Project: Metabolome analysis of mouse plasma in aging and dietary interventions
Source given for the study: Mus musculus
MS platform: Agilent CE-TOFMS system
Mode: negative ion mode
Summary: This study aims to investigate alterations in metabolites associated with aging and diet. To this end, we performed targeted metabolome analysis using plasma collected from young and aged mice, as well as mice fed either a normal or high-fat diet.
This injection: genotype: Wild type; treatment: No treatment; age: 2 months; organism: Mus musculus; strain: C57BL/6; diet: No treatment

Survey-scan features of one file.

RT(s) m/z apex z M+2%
395 92.291 3.6e3 - -
395 120.753 2.9e3 - -
396 123.993 1.9e3 - -
396 121.907 1.3e3 - -
396 60.351 5.2e3 - -
397 60.790 2.8e3 - -
397 61.262 2.2e3 - -
398 60.753 3.1e3 - -
398 91.037 2.0e3 - -
399 60.206 6.4e3 - -
399 120.881 2.7e3 - -
399 92.470 2.3e3 - -
399 118.362 1.9e3 - -
399 118.856 1.6e3 - -
400 120.383 4.3e3 - -
400 58.856 4.2e3 - -
400 61.650 1.6e3 - -
401 60.373 4.8e3 - -
402 121.310 2.1e3 - -
403 121.470 1.8e3 - -
403 118.888 1.6e3 - -
404 61.654 1.7e3 - -
404 62.117 1.3e3 - -
404 121.765 1.4e3 - -
405 120.319 5.1e3 - -
405 120.842 2.8e3 - -
405 118.375 2.0e3 - -
405 94.996 1.3e3 - -
406 60.604 3.7e3 - -
406 118.153 2.0e3 - -
406 61.481 1.7e3 - -
406 61.144 2.6e3 - -
406 61.500 1.8e3 - -
407 60.251 5.8e3 - -
407 92.638 1.8e3 - -
407 682.031 1.4e3 - -
408 120.172 7.4e3 - -
408 60.808 2.8e3 - -
408 124.035 2.7e3 - -
408 61.172 2.6e3 - -
